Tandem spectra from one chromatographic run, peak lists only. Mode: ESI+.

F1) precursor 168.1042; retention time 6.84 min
1) 79.959 : 0.21
2) 91.060 : 0.37
3) 98.060 : 0.43
4) 107.075 : 0.21
5) 109.078 : 1.00
6) 110.991 : 0.79
7) 112.056 : 0.31
8) 121.061 : 0.37
9) 124.007 : 0.14
10) 124.114 : 0.43
11) 130.041 : 0.20

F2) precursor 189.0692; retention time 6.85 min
1) 89.035 : 0.52
2) 92.035 : 0.07
3) 95.055 : 0.08
4) 100.106 : 0.15
5) 101.036 : 0.07
6) 116.052 : 1.00
7) 118.047 : 0.10
8) 128.053 : 0.26
9) 130.070 : 0.09
10) 134.065 : 0.13
11) 144.084 : 0.11
12) 147.096 : 0.10
13) 162.090 : 0.07
14) 181.234 : 0.09

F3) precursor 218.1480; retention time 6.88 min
1) 94.034 : 0.02
2) 96.052 : 0.06
3) 106.040 : 0.06
4) 107.041 : 0.02
5) 108.044 : 0.35
6) 109.049 : 0.15
7) 123.066 : 0.21
8) 124.066 : 0.01
9) 133.051 : 0.08
10) 134.053 : 0.03
11) 135.055 : 0.04
12) 150.079 : 1.00
13) 151.079 : 0.10
14) 162.080 : 0.04

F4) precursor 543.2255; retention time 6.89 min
1) 103.046 : 0.04
2) 261.121 : 0.11
3) 268.105 : 0.06
4) 281.075 : 0.04
5) 282.101 : 0.04
6) 283.107 : 1.00
7) 284.103 : 0.24
8) 285.123 : 0.06
9) 300.077 : 0.04
10) 301.125 : 0.07
11) 319.150 : 0.04
12) 335.065 : 0.04
13) 336.125 : 0.03
14) 480.206 : 0.04

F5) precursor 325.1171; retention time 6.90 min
1) 97.035 : 0.46
2) 98.040 : 0.23
3) 107.052 : 1.00
4) 109.093 : 0.14
5) 118.069 : 0.25
6) 125.062 : 0.14
7) 126.029 : 0.16
8) 131.070 : 0.24
9) 282.115 : 0.18
10) 307.125 : 0.28
11) 308.142 : 0.48
12) 309.148 : 0.17
13) 312.105 : 0.21
14) 323.152 : 0.47

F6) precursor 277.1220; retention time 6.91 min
1) 91.048 : 0.30
2) 92.045 : 0.34
3) 103.052 : 0.51
4) 107.068 : 0.53
5) 111.045 : 1.00
6) 117.070 : 0.51
7) 120.073 : 0.82
8) 122.094 : 0.34
9) 127.079 : 0.32
10) 134.054 : 0.57
11) 147.070 : 0.30
12) 202.062 : 0.30
13) 257.107 : 0.30
14) 260.097 : 0.33

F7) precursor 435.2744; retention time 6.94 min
1) 95.048 : 0.07
2) 108.051 : 0.11
3) 109.048 : 0.09
4) 123.068 : 0.13
5) 133.050 : 0.16
6) 150.078 : 1.00
7) 151.073 : 0.07
8) 162.077 : 0.15
9) 270.077 : 0.07
10) 315.129 : 0.08
11) 371.169 : 0.07
12) 402.142 : 0.07
13) 416.174 : 0.12
14) 417.140 : 0.07

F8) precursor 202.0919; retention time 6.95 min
1) 93.051 : 0.13
2) 104.052 : 0.29
3) 107.063 : 0.15
4) 115.052 : 0.89
5) 116.055 : 0.29
6) 117.053 : 0.40
7) 118.064 : 0.12
8) 122.058 : 0.22
9) 129.038 : 0.12
10) 130.066 : 1.00
11) 132.062 : 0.23
12) 132.960 : 0.13
13) 142.066 : 0.26
14) 143.073 : 0.48

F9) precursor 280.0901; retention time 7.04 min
1) 103.052 : 0.60
2) 104.051 : 0.42
3) 105.048 : 0.31
4) 107.053 : 0.30
5) 115.053 : 0.69
6) 116.053 : 0.28
7) 120.056 : 0.23
8) 121.035 : 0.16
9) 130.064 : 1.00
10) 131.054 : 0.18
11) 132.062 : 0.16
12) 133.034 : 0.16
13) 262.084 : 1.00
14) 263.129 : 0.27

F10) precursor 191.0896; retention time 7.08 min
1) 89.034 : 0.40
2) 104.048 : 0.32
3) 107.058 : 0.34
4) 108.042 : 0.28
5) 118.063 : 0.28
6) 121.073 : 0.38
7) 124.073 : 0.13
8) 130.058 : 0.24
9) 133.029 : 0.18
10) 134.063 : 0.37
11) 145.073 : 0.24
12) 147.083 : 0.29
13) 148.066 : 0.33
14) 173.090 : 1.00

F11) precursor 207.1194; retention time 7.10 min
1) 91.049 : 0.72
2) 93.049 : 0.41
3) 95.065 : 0.39
4) 104.048 : 0.57
5) 105.062 : 0.44
6) 108.073 : 0.38
7) 117.057 : 0.75
8) 121.075 : 1.00
9) 132.069 : 0.65
10) 133.072 : 0.79
11) 138.054 : 0.45
12) 161.074 : 0.51
13) 175.080 : 0.37
14) 179.178 : 0.35

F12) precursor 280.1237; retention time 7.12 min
1) 96.051 : 0.02
2) 106.039 : 0.02
3) 107.043 : 0.02
4) 108.047 : 0.03
5) 121.050 : 0.05
6) 122.059 : 0.11
7) 123.064 : 0.09
8) 130.065 : 0.02
9) 136.068 : 0.02
10) 148.062 : 0.05
11) 196.072 : 0.03
12) 262.112 : 0.17
13) 263.115 : 0.02
14) 280.124 : 1.00

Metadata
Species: Bacteria (unidentified marine isolate)
MS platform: micrOTOF-Q II
Preparation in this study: Cultures in A1 liquid medium extracted with ethyl acetate; reverse phase C18 LC-MS on micrOTOF-Q II, electrospray positive mode.
Sample: method: C18 reverse phase, ESI positive, micrOTOF-Q II; setting: cnidarian-associated; insecticidal activity class: C; extract: ethyl acetate; material: bacterial culture extract; medium: A1 liquid medium
Study: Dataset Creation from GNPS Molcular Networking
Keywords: Marine, Bacteria
